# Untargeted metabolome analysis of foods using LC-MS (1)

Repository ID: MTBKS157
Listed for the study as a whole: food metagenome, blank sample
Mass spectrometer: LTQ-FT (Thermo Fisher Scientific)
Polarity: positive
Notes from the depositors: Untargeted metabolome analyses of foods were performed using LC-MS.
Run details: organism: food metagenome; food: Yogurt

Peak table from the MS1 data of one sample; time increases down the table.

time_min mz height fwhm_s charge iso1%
49.34 1040.549 6.4e4 15 - -
49.34 848.452 6.4e4 17 - -
49.34 1250.024 6.4e4 15 - -
49.34 1380.941 6.1e4 34 - -
49.38 1060.814 2.7e5 21 - -
49.38 1284.043 1.4e5 19 3 262
49.38 1242.912 1.1e5 19 2 75
49.38 963.530 8.2e4 15 - -
49.38 667.869 7.7e4 13 2 79
49.38 965.264 7.6e4 21 2 81
49.38 843.218 7.2e4 17 - -
49.38 888.004 6.7e4 11 2 79
49.41 1110.908 1.7e5 14 3 121
49.41 1181.114 1.6e5 9 - -
49.41 1280.952 1.2e5 10 - -
49.41 1275.421 9.0e4 12 - -
49.41 1362.074 8.4e4 15 - -
49.41 767.821 8.4e4 15 - -
49.41 1000.878 7.9e4 16 3 157
49.41 1275.173 7.7e4 15 - -
49.41 963.851 6.3e4 16 - -
49.44 1025.362 1.8e5 12 - -
49.44 1025.563 1.3e5 18 - -
49.44 1285.713 1.3e5 26 - -
49.44 968.763 1.0e5 17 - -
49.44 1025.763 9.6e4 14 - -
49.44 1181.365 9.3e4 16 - -
49.44 1025.161 8.9e4 16 1 55
49.44 1286.211 8.2e4 12 - -
49.44 1285.954 6.7e4 14 - -
49.47 1332.691 2.2e5 21 - -
49.47 1013.043 9.3e4 12 2 84
49.47 1110.742 9.2e4 14 3 192
49.47 952.780 7.7e4 10 - -
49.50 1256.204 2.8e5 13 2 134
49.50 919.838 2.7e5 23 3 185
49.50 1354.352 6.7e4 34 - -
49.50 1264.715 6.3e4 12 2 113
49.54 829.969 1.9e5 12 2 88
49.54 1379.758 1.2e5 19 - -
49.54 1354.610 8.4e4 21 - -
49.54 1380.256 7.5e4 19 - -
49.54 1360.403 6.6e4 8 - -
49.57 1184.889 1.0e5 15 - -
49.57 610.336 6.4e4 15 - -
49.57 1284.810 6.1e4 17 - -
49.60 1217.667 2.2e5 28 1 60
49.60 809.967 1.3e5 22 2 85
49.60 1184.639 1.0e5 20 2 103
49.60 859.804 9.4e4 17 - -
49.60 859.136 7.6e4 26 1 66
49.60 964.021 7.5e4 17 - -
49.63 1285.250 1.3e5 30 - -
49.63 1185.392 7.2e4 13 - -
49.66 609.837 2.2e5 28 - -
49.66 1276.717 7.6e4 15 2 144
49.66 1276.964 7.5e4 10 2 99
49.69 1045.092 2.9e5 18 1 11
49.69 1188.813 1.4e5 15 2 146
49.69 690.494 1.2e5 34 - -
49.69 477.611 1.1e5 15 3 77
49.69 1285.584 1.0e5 15 - -
49.69 954.719 6.7e4 13 - -
49.72 1166.643 2.4e5 25 2 131
49.72 951.113 1.8e5 18 - -
49.72 1052.101 1.6e5 20 2 132
49.72 859.470 1.1e5 26 - -
49.72 1045.594 9.8e4 18 - -
49.72 1031.568 9.0e4 7 2 63
49.72 955.119 8.5e4 20 - -
49.72 1285.005 8.0e4 20 - -
49.72 1430.825 7.6e4 13 1 90
49.72 959.280 6.8e4 11 - -
49.72 1071.263 6.1e4 7 3 174
49.72 1031.399 6.0e4 9 3 154
49.75 1188.612 2.5e5 11 - -
49.75 951.693 1.5e5 11 - -
49.75 899.997 1.3e5 15 2 107
49.75 613.763 1.1e5 11 - -
49.75 552.391 7.2e4 12 - -
49.75 1188.749 6.7e4 13 2 146
49.75 1172.670 6.3e4 11 3 134
49.75 594.657 6.3e4 13 - -
49.75 954.518 6.2e4 15 1 86
49.78 955.319 9.5e4 22 - -
49.78 1166.613 8.3e4 11 1 106
49.78 954.920 6.4e4 16 - -
49.78 1189.497 6.2e4 15 - -
49.78 1156.702 6.0e4 22 - -
49.81 962.297 7.8e4 20 1 53
49.81 1123.858 7.6e4 13 2 104
49.84 906.489 7.6e4 13 3 110
49.84 1253.891 7.3e4 18 - -
49.87 1359.235 2.0e5 13 2 94
49.87 1087.387 1.6e5 11 1 40
49.87 1087.990 1.4e5 14 - -
49.87 1088.190 1.2e5 12 - -
49.87 1358.985 1.1e5 14 2 161
49.87 690.505 9.0e4 18 - -
49.87 1179.895 8.4e4 16 2 112
